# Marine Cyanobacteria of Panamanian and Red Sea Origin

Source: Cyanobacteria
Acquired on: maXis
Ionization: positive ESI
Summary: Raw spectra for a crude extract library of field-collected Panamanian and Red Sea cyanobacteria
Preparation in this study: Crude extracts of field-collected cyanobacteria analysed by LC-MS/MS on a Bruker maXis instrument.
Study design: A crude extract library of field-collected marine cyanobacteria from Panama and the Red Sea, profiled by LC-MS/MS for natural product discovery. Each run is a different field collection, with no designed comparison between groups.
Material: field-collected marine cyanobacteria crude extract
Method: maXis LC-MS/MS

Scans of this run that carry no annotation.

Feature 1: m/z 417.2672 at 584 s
Ion m/z   abundance
===================
109.066   31
153.054   80
154.059   21
171.063   68
172.071   25
227.126   100
275.111   22
309.122   18
321.243   20
339.256   19
369.237   31
415.274   21

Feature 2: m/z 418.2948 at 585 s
Ion m/z   abundance
===================
125.058   60
135.046   18
153.053   100
171.065   88
201.168   16
227.129   91
239.067   20
309.123   20
337.200   14
339.251   13
361.236   23
416.267   21
416.310   16
418.293   45

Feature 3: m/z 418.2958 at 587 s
Ion m/z   abundance
===================
97.029    24
108.053   19
125.059   25
135.044   37
149.023   19
153.053   37
171.065   21
227.125   46
276.107   20
331.215   23
369.286   21
415.274   26
416.268   26
418.297   100

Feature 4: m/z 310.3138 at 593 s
Ion m/z   abundance
===================
109.105   6
111.082   11
122.106   6
129.118   8
135.118   10
150.104   6
156.135   9
165.159   9
170.152   6
184.170   12
219.208   5
290.250   7
308.295   14
310.310   100

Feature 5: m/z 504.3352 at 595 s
Ion m/z   abundance
===================
149.059   6
190.117   4
216.095   6
236.128   4
254.138   7
345.213   7
357.273   6
396.244   5
444.310   6
445.309   5
502.316   11
502.380   5
504.330   100

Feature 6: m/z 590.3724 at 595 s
Ion m/z   abundance
===================
173.137   13
216.141   16
217.151   14
253.146   20
262.143   22
447.214   16
461.233   19
470.333   17
487.250   19
532.259   20
533.255   61
534.259   47
588.342   34
590.365   100

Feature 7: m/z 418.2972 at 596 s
Ion m/z   abundance
===================
175.017   5
252.122   10
418.293   100

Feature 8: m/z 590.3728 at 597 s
Ion m/z   abundance
===================
431.183   8
447.208   13
460.228   14
461.232   14
462.238   8
492.252   14
505.222   26
533.254   100
534.257   23
534.322   5
564.242   6
565.279   7
588.344   9
590.368   14

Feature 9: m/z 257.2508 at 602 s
Ion m/z   abundance
===================
93.072    53
95.091    54
103.076   82
107.084   56
111.083   67
135.117   59
149.132   100
153.134   57
163.146   74
187.172   61
201.186   48
240.163   64
245.119   63
249.058   67

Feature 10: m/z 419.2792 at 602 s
Ion m/z   abundance
===================
131.084   11
173.132   59
174.136   6
185.131   13
199.149   9
255.214   6
300.238   7
313.207   5
320.297   10
323.257   5
331.211   6
382.239   5
417.285   8
419.274   100

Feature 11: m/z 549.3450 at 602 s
Ion m/z   abundance
===================
119.090   9
207.090   9
217.119   9
265.063   10
276.156   10
303.240   10
313.203   11
331.218   10
336.179   11
377.202   10
437.213   9
546.365   14
547.365   10
549.338   100

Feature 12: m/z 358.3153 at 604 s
Ion m/z   abundance
===================
93.071    1
105.069   23
106.070   3
122.097   7
135.118   2
148.075   2
190.126   2
213.786   1
218.157   2
237.219   2
246.232   1
356.292   2
356.778   1
358.311   100

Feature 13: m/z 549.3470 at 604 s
Ion m/z   abundance
===================
134.068   7
207.059   10
217.119   7
225.075   13
313.204   7
325.089   8
331.213   12
404.340   10
437.215   7
489.321   12
546.382   11
547.316   8
547.377   8
549.340   100

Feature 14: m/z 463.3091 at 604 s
Ion m/z   abundance
===================
95.085    5
119.085   5
163.110   5
166.095   5
171.074   6
192.117   8
222.133   5
311.721   5
369.209   5
423.321   32
442.339   7
460.292   8
461.280   9
463.302   100

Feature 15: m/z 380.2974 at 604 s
Ion m/z   abundance
===================
133.101   7
145.101   4
161.129   4
175.147   9
176.149   5
187.148   5
202.168   4
217.198   4
295.192   5
361.290   5
362.286   6
365.320   4
378.279   29
380.293   100

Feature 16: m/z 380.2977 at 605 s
Ion m/z   abundance
===================
94.065    3
133.103   3
157.102   3
159.117   2
175.147   3
187.147   3
295.189   3
313.203   5
338.245   3
339.246   3
361.287   3
362.298   4
378.279   22
380.293   100

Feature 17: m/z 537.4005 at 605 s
Ion m/z   abundance
===================
153.008   5
190.113   5
223.065   6
246.167   5
279.229   6
287.154   5
317.203   5
355.064   7
372.097   6
373.099   5
392.238   5
519.382   9
535.325   17
537.395   100

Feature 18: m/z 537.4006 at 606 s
Ion m/z   abundance
===================
124.997   5
167.052   5
218.129   4
225.044   5
267.009   9
285.006   6
299.063   9
371.103   8
415.094   6
423.196   5
467.358   5
535.331   10
535.490   8
537.395   100

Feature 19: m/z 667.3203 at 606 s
Ion m/z   abundance
===================
358.317   6
459.217   11
529.255   8
547.273   6
575.263   22
589.276   12
621.292   8
633.273   6
635.287   28
636.283   13
649.299   19
650.307   11
651.303   11
667.313   100

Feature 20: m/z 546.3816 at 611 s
Ion m/z   abundance
===================
161.060   29
179.072   39
207.066   21
225.074   46
243.085   19
265.070   30
325.088   20
355.213   23
377.191   31
434.252   20
437.211   29
489.318   24
544.373   19
546.374   100

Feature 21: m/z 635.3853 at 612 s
Ion m/z   abundance
===================
127.062   8
269.101   11
291.085   9
295.191   9
313.202   9
377.243   13
463.228   30
551.447   9
565.234   15
575.260   20
575.346   17
632.407   21
633.414   19
635.377   100

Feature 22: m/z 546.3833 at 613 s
Ion m/z   abundance
===================
95.087    30
161.057   42
179.073   21
189.053   27
225.079   30
226.093   30
243.096   24
265.072   35
377.194   31
489.313   32
489.367   19
543.366   28
546.379   100

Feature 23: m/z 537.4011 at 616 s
Ion m/z   abundance
===================
276.121   5
294.139   7
433.204   10
434.247   6
435.253   11
436.253   5
447.215   8
448.222   5
497.316   5
507.277   11
508.279   7
519.384   5
535.269   71
537.395   100

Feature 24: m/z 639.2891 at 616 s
Ion m/z   abundance
===================
465.229   25
466.236   9
479.248   6
480.250   16
503.240   9
521.256   5
547.237   5
565.245   71
566.250   22
635.284   5
636.296   8
636.374   11
637.440   5
639.282   100

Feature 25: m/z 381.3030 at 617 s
Ion m/z   abundance
===================
152.997   12
167.044   12
170.993   20
185.014   12
189.005   18
337.166   27
339.183   68
340.183   10
341.179   24
357.197   13
359.183   11
379.275   19
379.313   17
381.298   100

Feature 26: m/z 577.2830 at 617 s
Ion m/z   abundance
===================
105.072   9
165.168   10
193.047   9
225.081   8
269.148   8
311.310   9
318.193   8
447.146   8
521.225   7
521.391   13
574.435   12
574.508   8
575.375   17
577.279   100

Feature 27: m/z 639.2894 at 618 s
Ion m/z   abundance
===================
301.178   5
465.231   15
466.232   9
480.251   16
503.244   13
504.244   5
521.256   8
565.245   73
566.249   16
567.252   9
636.292   6
636.380   10
637.302   5
639.281   100

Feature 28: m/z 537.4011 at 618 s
Ion m/z   abundance
===================
174.130   4
257.244   4
420.231   3
433.199   3
434.245   4
435.250   8
447.210   8
461.241   5
506.226   5
507.276   9
508.277   5
535.271   100
535.366   4
537.395   64

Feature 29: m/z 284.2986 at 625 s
Ion m/z   abundance
===================
116.104   6
135.115   11
139.110   8
149.134   12
163.144   5
164.151   5
187.160   5
191.175   7
243.888   5
247.242   12
265.248   9
266.259   7
272.288   5
284.295   100

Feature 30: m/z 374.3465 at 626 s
Ion m/z   abundance
===================
93.066    10
119.086   21
121.101   11
133.103   20
147.113   11
156.137   15
163.113   13
170.153   28
175.112   11
177.164   16
184.167   16
287.237   28
372.324   10
374.341   100

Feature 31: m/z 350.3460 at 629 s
Ion m/z   abundance
===================
97.062    8
105.070   7
129.071   6
140.134   8
145.100   6
147.115   12
157.105   6
239.185   6
240.228   10
245.232   6
291.274   8
315.249   9
348.254   11
350.341   100

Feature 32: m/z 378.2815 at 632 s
Ion m/z   abundance
===================
98.857    4
135.117   5
149.133   6
163.148   12
170.998   3
175.143   6
177.162   4
189.163   4
251.180   6
259.245   7
363.306   12
364.311   4
376.318   4
378.276   100

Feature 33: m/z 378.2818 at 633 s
Ion m/z   abundance
===================
94.064    37
107.085   39
149.133   26
163.144   39
177.165   35
183.168   30
189.164   100
203.175   55
204.247   30
211.149   39
218.167   28
259.243   39
363.311   26
376.205   33

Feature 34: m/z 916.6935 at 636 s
Ion m/z   abundance
===================
369.234   8
380.291   8
485.326   7
535.319   6
537.393   100
537.505   9
538.398   49
539.395   6
540.391   6
646.286   6
677.986   6
913.730   7

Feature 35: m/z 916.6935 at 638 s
Ion m/z   abundance
===================
489.331   4
535.322   5
537.339   7
537.396   100
538.397   32
539.407   15
539.810   4
541.701   4
552.279   4
677.982   4

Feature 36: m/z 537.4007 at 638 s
Ion m/z   abundance
===================
165.048   5
221.130   8
253.253   6
256.258   5
534.386   9
535.228   6
535.324   20
537.393   100

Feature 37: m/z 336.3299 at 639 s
Ion m/z   abundance
===================
100.076   100
111.123   58
124.114   81
167.080   81
170.148   90
293.244   64
319.306   87
334.303   88

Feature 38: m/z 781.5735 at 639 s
Ion m/z   abundance
===================
165.049   8
176.110   8
192.992   8
339.286   9
384.779   8
402.278   100
403.277   19
404.276   10
420.285   15
423.298   11
490.274   8
497.310   9
779.554   15
781.569   15

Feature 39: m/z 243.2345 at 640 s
Ion m/z   abundance
===================
103.073   5
117.090   11
191.182   6
226.991   7
243.232   100

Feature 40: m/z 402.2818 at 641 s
Ion m/z   abundance
===================
122.062   7
197.094   7
198.204   6
232.132   5
302.208   4
363.193   6
399.244   5
399.321   5
400.315   6
402.279   100

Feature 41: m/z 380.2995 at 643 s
Ion m/z   abundance
===================
107.084   8
121.100   5
133.100   6
159.124   4
177.164   29
177.193   8
178.168   9
189.163   18
190.166   12
363.310   6
364.339   4
378.183   5
378.269   5
380.297   100

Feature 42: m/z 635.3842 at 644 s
Ion m/z   abundance
===================
159.124   15
205.086   34
209.080   12
211.097   65
233.082   35
251.091   61
252.095   18
269.100   24
463.231   20
515.335   14
575.351   26
632.403   14
633.419   13
635.376   100

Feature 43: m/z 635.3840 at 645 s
Ion m/z   abundance
===================
107.048   13
187.074   13
205.086   21
206.094   12
211.096   19
223.097   16
233.087   14
234.088   13
251.090   58
269.104   21
575.353   14
632.410   29
633.148   19
635.378   100

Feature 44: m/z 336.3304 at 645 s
Ion m/z   abundance
===================
95.089    35
109.101   16
135.115   17
149.150   20
163.150   21
252.204   18
254.256   18
268.256   24
301.289   46
318.315   17
319.299   95
319.344   22
320.311   42
336.327   100

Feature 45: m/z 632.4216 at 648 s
Ion m/z   abundance
===================
147.083   32
205.084   42
209.078   46
233.082   68
251.092   100
252.105   49
269.101   85
271.118   38
575.275   33
575.370   36
629.416   52
630.341   38
630.406   50
632.413   93

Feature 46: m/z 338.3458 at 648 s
Ion m/z   abundance
===================
97.099    4
109.109   4
156.138   7
171.150   3
184.170   4
297.279   4
319.297   6
320.301   4
336.328   17
338.342   100

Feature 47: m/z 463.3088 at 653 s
Ion m/z   abundance
===================
138.044   3
189.164   3
201.168   2
212.104   2
323.917   3
327.266   3
351.171   4
361.329   4
427.348   7
443.373   3
461.290   4
461.325   4
461.365   3
463.303   100

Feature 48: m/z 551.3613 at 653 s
Ion m/z   abundance
===================
139.074   14
167.071   13
179.072   6
183.064   7
185.080   9
197.080   8
207.067   12
225.076   9
264.265   6
308.154   5
379.206   7
491.345   9
549.341   85
551.354   100

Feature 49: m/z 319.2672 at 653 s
Ion m/z   abundance
===================
105.069   14
107.085   19
117.069   13
133.100   14
145.097   19
159.116   12
161.135   17
163.148   14
185.135   12
238.191   12
243.206   14
269.230   21
287.237   43
319.264   100

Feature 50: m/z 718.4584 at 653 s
Ion m/z   abundance
===================
105.070   9
122.097   10
135.118   4
215.144   4
245.165   5
360.327   100
361.330   29
362.329   5
381.317   5
382.309   8
411.401   4
463.324   5
716.428   5
718.449   16

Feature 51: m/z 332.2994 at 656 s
Ion m/z   abundance
===================
94.067    100
121.100   41
222.136   49
231.123   48
258.128   46
299.273   31

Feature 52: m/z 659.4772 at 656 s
Ion m/z   abundance
===================
105.068   7
135.121   6
146.110   9
199.151   7
234.154   6
274.132   6
332.286   6
382.281   8
475.710   7
656.318   7
656.511   6
657.303   6
657.360   5
659.467   100

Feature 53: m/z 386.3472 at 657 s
Ion m/z   abundance
===================
103.055   15
105.072   100
106.069   12
122.101   13
146.117   15
160.122   16
190.121   18
216.104   17
348.315   13
368.340   13
384.257   14
384.347   22

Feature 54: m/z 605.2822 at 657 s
Ion m/z   abundance
===================
147.076   7
148.122   8
175.101   6
391.208   7
474.251   6
487.249   17
488.254   8
503.322   7
545.254   23
546.258   8
603.407   13
603.487   10
603.527   9
605.274   100

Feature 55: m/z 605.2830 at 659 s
Ion m/z   abundance
===================
344.231   4
344.969   4
447.228   5
460.225   5
461.230   5
487.247   10
489.247   5
518.264   5
545.254   13
546.263   8
547.271   23
548.274   12
603.410   15
605.276   100

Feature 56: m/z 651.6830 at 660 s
Ion m/z   abundance
===================
173.075   3
224.949   2
256.261   11
279.086   5
294.849   2
311.300   4
326.343   100
327.345   29
328.348   4
353.157   3
529.335   2
635.291   2
648.401   4
649.399   10

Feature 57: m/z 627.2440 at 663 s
Ion m/z   abundance
===================
223.063   6
281.056   6
371.100   13
459.217   9
495.190   8
532.242   6
539.187   9
540.191   8
567.215   49
568.213   20
569.213   18
570.213   10
610.220   6
627.237   100

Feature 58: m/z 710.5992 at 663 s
Ion m/z   abundance
===================
122.095   15
148.079   8
236.149   23
326.343   100
327.347   34
386.342   71
387.347   18
454.341   10
472.368   26
473.364   10
474.377   13
475.384   9
708.525   10
710.594   73

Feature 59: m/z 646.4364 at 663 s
Ion m/z   abundance
===================
200.141   7
223.095   8
228.139   7
234.149   13
256.135   10
256.262   8
280.161   9
326.341   100
396.189   8
474.276   10
586.397   8
589.367   9
644.413   46
646.428   89

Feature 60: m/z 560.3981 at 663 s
Ion m/z   abundance
===================
133.063   26
151.076   12
161.063   9
179.070   29
197.080   35
279.081   17
339.109   9
354.302   14
448.265   11
503.336   9
504.313   10
557.369   11
558.376   14
560.393   100

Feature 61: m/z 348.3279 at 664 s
Ion m/z   abundance
===================
192.101   7
251.119   6
346.277   5
348.324   100

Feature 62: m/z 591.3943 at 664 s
Ion m/z   abundance
===================
123.042   5
171.113   6
217.117   6
315.205   4
367.139   6
479.264   13
480.262   5
549.316   4
551.357   9
577.436   5
588.393   5
588.521   6
589.537   7
591.389   100

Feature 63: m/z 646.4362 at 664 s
Ion m/z   abundance
===================
207.137   11
223.098   14
234.148   17
262.147   14
280.156   13
320.148   12
326.342   100
472.265   13
474.283   16
584.388   15
586.405   24
589.373   13
644.413   82
646.431   94

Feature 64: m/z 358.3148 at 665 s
Ion m/z   abundance
===================
94.065    6
120.044   14
149.138   3
151.154   2
181.195   3
190.122   4
204.138   5
232.168   2
246.183   3
260.213   2
265.253   2
274.217   4
290.871   3
358.311   100

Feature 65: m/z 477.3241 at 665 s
Ion m/z   abundance
===================
112.111   3
122.061   3
153.049   4
154.059   3
188.111   3
197.083   3
215.191   3
340.267   2
365.194   2
366.196   3
380.288   3
439.324   3
475.329   5
477.320   100

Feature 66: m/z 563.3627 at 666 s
Ion m/z   abundance
===================
133.070   5
151.076   15
179.072   16
181.121   7
197.082   11
336.144   5
391.213   4
448.271   11
451.227   9
503.337   4
504.350   4
560.394   43
561.397   27
563.356   100

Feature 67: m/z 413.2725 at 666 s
Ion m/z   abundance
===================
93.068    15
135.118   8
138.138   8
147.114   6
149.133   7
166.173   9
192.153   8
219.204   9
286.246   6
301.138   7
367.334   6
411.309   10
411.396   12
413.267   100

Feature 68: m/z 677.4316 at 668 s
Ion m/z   abundance
===================
279.088   10
295.221   9
326.345   8
353.370   10
505.280   40
506.275   11
565.304   12
566.299   9
617.401   19
674.187   10
674.467   23
675.434   13
675.469   21
677.424   100

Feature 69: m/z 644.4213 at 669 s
Ion m/z   abundance
===================
207.133   12
228.138   13
234.147   20
256.129   10
262.147   9
274.143   18
280.151   15
474.280   18
532.287   10
584.394   21
641.443   17
642.452   16
642.490   11
644.412   100

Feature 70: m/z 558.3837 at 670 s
Ion m/z   abundance
===================
179.069   9
181.125   9
190.122   12
197.079   11
208.131   18
236.127   27
254.134   9
276.119   8
334.124   13
388.244   19
446.253   35
447.262   10
448.268   18
558.379   100

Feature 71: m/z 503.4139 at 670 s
Ion m/z   abundance
===================
165.094   7
311.296   10
313.281   6
356.201   7
464.355   6
467.366   6
468.379   5
500.373   5
501.367   5
503.409   100

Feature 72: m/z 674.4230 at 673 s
Ion m/z   abundance
===================
157.149   13
207.100   15
279.100   22
333.174   15
391.215   14
396.192   58
397.194   14
398.190   18
505.282   16
618.404   27
671.362   15
671.513   14
672.444   13
674.415   100

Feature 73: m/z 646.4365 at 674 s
Ion m/z   abundance
===================
218.158   7
234.149   10
262.145   13
280.155   24
415.262   7
474.282   17
475.280   8
526.382   17
527.386   8
534.304   15
586.410   31
587.410   12
644.408   15
646.432   100

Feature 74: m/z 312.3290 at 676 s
Ion m/z   abundance
===================
147.112   7
149.137   8
181.162   7
191.181   9
228.104   7
275.277   9
284.294   10
293.278   5
312.326   100

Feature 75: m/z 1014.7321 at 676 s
Ion m/z   abundance
===================
171.064   4
336.143   4
388.251   4
477.315   11
478.328   6
479.311   7
555.431   4
558.385   10
560.393   100
561.393   33
562.398   8
563.359   5
585.411   4
1011.790  6

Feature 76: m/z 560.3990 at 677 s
Ion m/z   abundance
===================
163.112   7
190.125   13
208.134   5
236.129   12
254.139   6
276.122   6
305.175   11
388.247   15
448.270   11
449.267   5
500.368   15
501.372   5
558.372   10
560.392   100

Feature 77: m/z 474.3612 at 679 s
Ion m/z   abundance
===================
171.063   100
182.128   73
233.079   52
249.066   82
305.128   82
365.185   82
413.269   43
414.274   46
418.262   67
459.369   44
472.341   73

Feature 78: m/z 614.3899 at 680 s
Ion m/z   abundance
===================
249.044   13
291.088   12
300.998   14
316.128   14
319.009   12
326.980   13
344.991   21
346.985   12
372.186   15
428.255   12
457.119   20
569.241   13
571.229   21
614.384   100

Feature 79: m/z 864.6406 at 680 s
Ion m/z   abundance
===================
149.024   7
249.956   5
250.103   5
359.066   6
391.287   7
413.263   6
417.257   5
472.339   5
474.355   100
475.357   31
476.355   5
477.316   34
478.321   7
479.337   5

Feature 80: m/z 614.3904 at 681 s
Ion m/z   abundance
===================
149.024   51
263.057   44
267.048   39
293.082   31
301.000   35
316.121   32
319.013   45
326.981   68
337.023   32
344.989   100
372.188   43
457.117   53
459.117   30
569.240   53

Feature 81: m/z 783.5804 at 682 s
Ion m/z   abundance
===================
172.043   6
173.041   6
189.016   7
301.141   17
302.137   6
391.283   64
392.284   27
393.298   34
394.305   10
397.294   6
413.265   100
414.271   29
415.271   10
415.306   10

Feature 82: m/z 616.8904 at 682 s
Ion m/z   abundance
===================
149.024   23
291.089   20
293.084   15
301.000   20
321.008   18
328.976   15
344.990   19
346.985   17
457.112   23
561.285   22
569.241   18
614.381   95
614.885   94
615.381   100

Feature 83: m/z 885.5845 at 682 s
Ion m/z   abundance
===================
149.025   8
301.149   5
413.266   58
414.270   12
465.036   7
492.421   6
493.436   6
495.299   100
496.305   29
497.314   12
498.228   9
498.326   6
688.388   6
883.579   6

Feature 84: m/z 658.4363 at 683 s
Ion m/z   abundance
===================
228.138   11
229.131   9
246.152   8
247.156   11
267.124   10
274.146   14
292.153   32
374.154   10
486.285   14
546.304   11
598.409   17
599.420   10
656.506   9
658.430   100

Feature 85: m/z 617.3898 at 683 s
Ion m/z   abundance
===================
263.057   27
291.089   18
293.086   24
301.002   31
303.003   17
321.008   20
326.980   16
337.024   17
344.991   22
372.190   15
614.383   100
614.882   52
615.383   82
615.887   69

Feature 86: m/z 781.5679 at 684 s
Ion m/z   abundance
===================
189.015   2
279.156   3
301.141   12
391.284   75
392.285   16
393.292   4
413.267   100
414.271   24
415.273   5

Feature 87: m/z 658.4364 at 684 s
Ion m/z   abundance
===================
228.137   8
246.151   8
247.143   8
274.143   20
292.154   18
310.164   8
426.262   11
486.281   15
538.382   8
546.305   12
598.413   14
599.406   8
600.409   7
658.427   100

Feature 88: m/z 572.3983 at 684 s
Ion m/z   abundance
===================
143.088   7
175.113   7
202.123   14
236.131   5
248.128   8
266.139   10
288.124   6
400.247   12
401.243   5
460.268   10
512.370   5
555.384   5
569.323   5
572.393   100

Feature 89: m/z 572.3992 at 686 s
Ion m/z   abundance
===================
175.110   4
202.124   11
203.124   3
220.137   4
248.129   11
266.135   14
288.121   4
317.173   4
400.246   11
401.250   5
460.267   6
512.370   7
513.383   4
572.393   100

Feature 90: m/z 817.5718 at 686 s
Ion m/z   abundance
===================
391.272   4
413.268   27
414.277   9
427.283   27
428.286   12
429.289   4
431.344   5
465.234   6
477.277   3
538.257   24
539.265   61
540.270   23
541.272   8
817.565   100

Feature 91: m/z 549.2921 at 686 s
Ion m/z   abundance
===================
121.102   9
202.122   11
230.122   7
248.129   19
249.130   8
266.139   20
378.263   7
435.255   8
436.250   8
447.217   5
520.249   12
521.289   10
522.297   6
549.287   100
